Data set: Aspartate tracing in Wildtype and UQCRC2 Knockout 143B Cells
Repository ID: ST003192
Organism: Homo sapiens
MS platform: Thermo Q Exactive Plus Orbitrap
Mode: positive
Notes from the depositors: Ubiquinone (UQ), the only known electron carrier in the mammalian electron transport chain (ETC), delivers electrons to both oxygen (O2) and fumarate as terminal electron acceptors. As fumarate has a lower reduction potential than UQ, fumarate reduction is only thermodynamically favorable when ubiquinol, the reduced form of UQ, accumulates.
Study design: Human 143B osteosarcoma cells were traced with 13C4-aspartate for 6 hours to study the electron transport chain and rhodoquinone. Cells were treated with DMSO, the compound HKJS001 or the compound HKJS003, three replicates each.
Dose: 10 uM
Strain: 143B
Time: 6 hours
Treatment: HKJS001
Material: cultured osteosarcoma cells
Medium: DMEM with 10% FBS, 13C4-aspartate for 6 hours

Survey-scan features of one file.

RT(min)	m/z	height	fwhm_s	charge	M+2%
6.96	161.111	4.6e4	76	-	-
6.96	279.027	4.2e4	17	-	-
6.96	209.068	4.1e4	19	-	-
6.96	352.305	4.1e4	55	-	-
6.96	192.102	3.8e4	13	-	-
6.96	164.070	3.8e4	19	-	-
6.96	335.279	3.7e4	67	-	-
6.96	432.279	3.7e4	20	-	-
6.96	127.074	3.4e4	19	-	-
6.98	182.089	9.2e4	16	-	-
6.98	242.018	8.3e4	23	-	-
6.98	393.297	4.9e4	52	-	-
6.98	295.226	3.9e4	26	-	-
6.98	405.199	3.2e4	10	-	-
7.01	121.065	2.0e5	22	-	-
7.01	179.091	7.2e4	176	-	-
7.01	407.106	6.0e4	19	-	-
7.01	429.100	4.6e4	13	-	-
7.01	588.179	3.9e4	7	-	-
7.01	391.283	3.1e4	20	-	-
7.03	137.060	1.7e5	19	-	-
7.03	92.058	1.3e5	20	-	-
7.03	123.085	9.0e4	17	-	-
7.03	566.197	8.3e4	13	-	-
7.03	419.074	7.6e4	17	-	-
7.03	441.056	7.6e4	17	-	-
7.03	119.069	6.2e4	20	-	-
7.03	74.099	6.0e4	23	-	-
7.03	426.150	4.6e4	16	-	-
7.03	121.101	4.6e4	33	-	-
7.03	217.107	4.1e4	44	-	-
7.03	201.123	3.7e4	9	-	-
7.03	202.122	3.1e4	15	-	-
7.03	178.086	2.7e4	10	-	-
7.03	135.117	2.5e4	20	-	-
7.06	251.054	1.5e5	51	-	-
7.06	103.054	8.6e4	23	-	-
7.06	437.132	7.6e4	22	-	-
7.06	212.081	7.1e4	42	-	-
7.06	204.063	6.4e4	15	-	-
7.06	93.070	5.1e4	86	-	-
7.06	260.058	5.0e4	20	-	-
7.06	96.053	4.5e4	12	-	-
7.06	111.081	3.2e4	17	-	-
7.08	286.103	1.1e5	20	-	-
7.08	182.073	9.9e4	16	-	-
7.08	109.065	8.1e4	26	-	-
7.08	333.168	8.1e4	17	-	-
7.08	618.193	4.5e4	12	-	-
7.08	82.066	4.4e4	26	-	-
7.08	210.196	4.3e4	38	-	-
7.08	164.128	3.6e4	15	-	-
7.08	285.069	3.2e4	10	-	-
7.10	245.077	1.2e5	26	-	-
7.10	213.112	5.0e4	51	-	-
7.10	148.076	4.7e4	116	-	-
7.10	248.027	4.6e4	20	-	-
7.10	75.094	4.5e4	70	-	-
7.10	330.072	4.2e4	16	-	-
7.10	165.091	3.9e4	23	-	-
7.10	173.156	3.7e4	9	-	-
7.10	123.117	3.5e4	38	-	-
7.10	402.321	3.2e4	17	-	-
7.10	369.428	2.4e4	6	-	-
7.13	119.090	9.6e4	47	-	-
7.13	144.065	4.8e4	58	-	-
7.13	223.096	3.9e4	15	-	-
7.13	214.180	3.8e4	6	-	-
7.13	206.190	2.8e4	10	-	-
7.13	136.084	2.8e4	12	-	-
7.15	229.170	7.7e4	12	-	-
7.15	415.137	7.0e4	26	-	-
7.15	244.043	5.9e4	29	-	-
7.15	142.948	4.3e4	16	-	-
7.15	211.169	4.2e4	28	-	-
7.15	199.096	3.8e4	52	-	-
7.15	160.116	2.8e4	13	-	-
7.18	115.123	1.3e5	31	-	-
7.18	371.112	4.8e4	12	-	-
7.18	231.134	3.0e4	16	-	-
7.20	385.128	1.1e5	17	-	-
7.20	215.158	7.2e4	13	-	-
7.20	166.097	3.0e4	41	-	-
7.20	127.112	3.0e4	25	-	-
7.20	164.136	2.9e4	16	-	-
7.20	612.182	2.7e4	13	-	-
7.20	118.069	2.5e4	9	-	-
7.23	124.040	9.4e4	10	-	-
7.23	197.089	5.9e4	17	-	-
7.23	242.175	5.1e4	58	-	-
7.23	103.039	3.7e4	19	-	-
7.23	127.074	3.5e4	29	-	-
7.23	252.144	2.7e4	13	-	-
7.25	274.187	7.4e4	28	-	-
7.25	112.076	6.0e4	39	-	-
7.25	271.226	4.9e4	74	-	-
7.25	251.185	3.9e4	15	-	-
7.25	197.117	3.2e4	17	-	-
7.27	204.123	1.5e5	10	-	-
7.27	213.123	1.0e5	46	-	-
7.27	89.073	4.6e4	60	-	-
7.27	90.055	3.4e4	15	-	-
7.27	137.025	3.2e4	12	-	-
7.27	112.967	3.0e4	13	-	-
7.27	403.147	2.9e4	10	-	-
7.30	236.150	6.1e4	16	-	-
7.30	249.108	4.0e4	9	-	-
7.30	141.102	3.3e4	41	-	-
7.30	177.086	2.8e4	12	-	-
7.30	391.284	2.7e4	23	-	-
7.30	99.092	2.5e4	12	-	-
7.32	268.139	3.9e4	39	-	-
7.35	402.144	1.5e5	16	-	-
7.35	171.157	5.0e4	9	-	-
7.35	166.975	3.8e4	13	-	-
7.35	198.149	3.5e4	17	-	-
7.35	105.954	3.1e4	16	-	-
7.35	111.081	2.8e4	34	-	-
7.35	206.190	2.6e4	15	-	-
7.37	244.129	1.5e5	17	-	-
7.37	225.196	6.1e4	154	-	-
7.37	212.033	5.3e4	36	-	-
7.37	235.205	4.1e4	84	-	-
7.37	90.018	4.1e4	34	-	-
7.40	176.092	6.8e4	29	-	-
7.40	405.199	3.8e4	16	-	-
7.40	147.022	3.5e4	15	-	-
7.40	143.081	3.4e4	20	-	-
7.40	759.219	3.3e4	23	-	-
7.40	226.107	3.1e4	22	-	-
7.40	663.452	3.0e4	16	-	-
7.40	185.117	2.3e4	7	-	-
7.42	188.035	1.5e5	13	-	-
7.42	149.026	1.5e5	16	-	-
7.42	247.128	8.4e4	15	-	-
7.42	144.927	7.7e4	36	-	-
7.42	174.095	4.5e4	15	-	-
7.42	246.181	2.9e4	6	-	-
7.44	248.124	6.6e4	25	-	-
7.44	199.170	2.8e4	28	-	-
7.44	145.097	2.7e4	13	-	-
7.47	183.185	2.3e5	7	-	-
7.47	133.076	1.5e5	6	-	-
7.47	229.170	1.1e5	9	-	-
7.47	116.962	7.1e4	35	-	-
7.47	279.118	5.7e4	12	-	-
7.47	280.096	4.6e4	25	-	-
7.47	158.165	3.2e4	19	-	-
7.47	115.131	2.4e4	15	-	-
7.49	195.138	4.6e4	124	-	-
7.49	124.024	4.1e4	15	-	-
7.52	203.102	1.3e5	17	-	-
7.52	344.091	9.9e4	12	-	-
7.52	165.051	4.4e4	13	-	-
7.52	140.070	3.9e4	26	-	-
7.52	223.096	3.3e4	16	-	-
7.52	274.216	2.8e4	10	-	-
7.54	139.988	1.4e5	106	-	-
7.54	204.086	1.0e5	16	-	-
7.54	193.122	8.5e4	92	-	-
7.54	194.102	4.3e4	28	-	-
7.54	186.076	3.9e4	20	-	-
7.54	125.096	3.3e4	15	-	-
7.54	291.021	3.2e4	10	-	-
7.54	332.185	2.9e4	16	-	-
7.57	247.057	2.4e5	15	-	-
7.57	128.954	1.4e5	35	-	-
7.57	269.039	1.2e5	13	-	-
7.57	203.052	7.4e4	20	-	-
7.57	429.208	4.8e4	16	-	-
7.57	222.097	4.1e4	25	-	-
7.57	173.021	3.5e4	7	-	-
7.57	198.112	3.3e4	31	-	-
7.57	135.117	2.9e4	10	-	-
7.57	270.242	2.5e4	13	-	-
7.59	406.131	1.9e5	17	-	-
7.59	277.089	1.9e5	16	-	-
7.59	422.105	7.3e4	16	-	-
7.59	171.157	5.3e4	12	-	-
7.59	289.048	4.5e4	25	-	-
7.59	612.181	3.4e4	13	-	-
7.61	293.063	5.2e4	12	-	-
7.61	300.165	5.0e4	13	-	-
7.61	384.149	4.5e4	22	-	-
7.61	399.250	4.0e4	42	-	-
7.61	168.077	3.7e4	22	-	-
7.61	165.091	3.4e4	29	-	-
7.61	231.134	3.1e4	6	-	-
7.61	282.154	2.5e4	17	-	-
7.64	82.014	2.4e5	47	-	-
7.64	157.988	1.2e5	44	-	-
7.64	117.960	1.1e5	47	-	-
7.64	324.216	7.0e4	60	-	-
7.64	147.168	6.4e4	71	-	-
7.64	124.044	5.5e4	16	-	-
7.64	256.175	4.5e4	50	-	-
7.64	230.106	4.1e4	7	-	-
7.64	282.279	3.9e4	48	-	-
7.64	101.071	3.4e4	19	-	-
7.64	126.128	3.3e4	17	-	-
